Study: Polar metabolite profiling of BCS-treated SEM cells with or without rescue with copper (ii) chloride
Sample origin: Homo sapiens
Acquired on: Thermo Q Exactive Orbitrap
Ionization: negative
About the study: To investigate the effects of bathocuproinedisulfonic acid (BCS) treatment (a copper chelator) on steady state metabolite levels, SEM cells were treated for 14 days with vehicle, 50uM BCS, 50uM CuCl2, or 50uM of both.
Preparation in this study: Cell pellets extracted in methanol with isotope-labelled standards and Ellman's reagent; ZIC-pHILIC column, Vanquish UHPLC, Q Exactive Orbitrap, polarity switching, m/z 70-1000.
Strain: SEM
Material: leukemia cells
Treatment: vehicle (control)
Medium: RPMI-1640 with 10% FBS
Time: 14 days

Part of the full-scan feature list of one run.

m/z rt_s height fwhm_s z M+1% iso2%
676.697 1141 1.4e5 6 1 41 25
570.729 1143 2.0e5 6 - - -
260.880 1143 1.7e6 12 1 3 14
182.931 1143 9.1e5 23 - - -
200.942 1143 7.4e5 23 - - -
382.818 1143 6.5e5 8 1 4 19
504.756 1143 2.2e5 8 1 5 28
304.870 1143 1.3e5 9 - - -
692.670 1143 1.1e5 6 1 27 34
342.826 1145 9.2e5 12 1 5 19
156.952 1145 7.8e5 23 - - -
139.976 1145 6.8e5 8 - - -
464.764 1145 5.3e5 8 1 7 24
520.729 1145 1.9e5 9 - - -
586.703 1145 1.7e5 8 - - -
708.644 1145 1.0e5 6 - - -
564.722 1146 9.4e4 9 - - -
398.792 1146 5.9e5 15 1 3 25
140.940 1146 1.3e5 24 - - -
480.738 1148 4.5e5 15 1 6 37
278.852 1148 4.3e5 22 - - -
602.677 1148 1.6e5 12 - - -
75.009 1149 1.7e6 26 - - -
320.844 1149 2.8e5 21 - - -
536.702 1149 1.7e5 16 1 5 45
580.695 1149 1.6e5 14 1 12 45
420.799 1149 1.0e5 28 - - -
360.798 1150 3.1e5 26 - - -
414.766 1151 6.1e5 25 - - -
194.908 1151 3.6e5 21 - - -
458.756 1151 1.6e5 26 - - -
210.882 1151 1.1e5 21 - - -
618.652 1152 1.5e5 24 - - -
276.854 1152 1.9e6 23 - - -
91.022 1152 1.5e6 188 - - -
358.800 1152 1.2e6 26 1 4 -
139.976 1152 9.5e5 20 - - -
498.709 1152 2.3e5 26 - - -
416.764 1152 2.2e5 26 - - -
218.914 1152 1.1e5 21 - - -
118.964 1152 1.1e5 27 - - -
432.738 1154 1.9e5 20 - - -
636.623 1154 1.0e5 18 - - -
154.916 1155 1.8e6 21 - - -
238.859 1155 1.5e6 18 1 3 8
374.774 1155 1.0e6 20 - - -
336.818 1155 7.1e5 20 - - -
216.916 1155 6.7e5 21 - - -
496.711 1155 5.1e5 25 - - -
430.740 1155 4.2e5 18 - - -
376.772 1155 3.4e5 20 - - -
172.926 1155 3.4e5 20 - - -
156.914 1155 2.4e5 23 - - -
338.816 1155 2.0e5 19 - - -
596.669 1155 1.9e5 21 1 15 54
97.984 1155 1.8e5 24 - - -
298.862 1155 1.7e5 19 - - -
254.872 1155 1.6e5 18 - - -
512.685 1156 3.5e5 19 - - -
634.626 1156 1.3e5 21 - - -
94.993 1157 7.4e5 36 - - -
294.826 1157 4.9e5 18 - - -
162.948 1157 3.7e5 29 - - -
200.903 1157 2.9e5 20 - - -
74.968 1157 2.6e5 27 - - -
552.677 1157 1.6e5 19 - - -
118.958 1158 8.8e5 15 - - -
436.774 1158 3.0e5 20 - - -
514.683 1158 1.9e5 19 - - -
237.865 1158 1.9e5 15 - - -
172.917 1158 1.4e5 37 - - -
314.851 1158 9.6e4 26 - - -
474.730 1160 1.9e5 19 - - -
260.906 1160 1.7e5 8 - - -
612.644 1160 1.3e5 17 - - -
536.728 1160 9.6e4 17 - - -
382.818 1178 2.1e5 17 1 7 -
448.790 1181 1.1e5 15 - - -
326.852 1183 2.7e5 19 - - -
366.845 1184 1.7e5 20 - - -
166.054 1187 5.7e5 63 - - -
166.054 1192 5.5e5 8 - - -
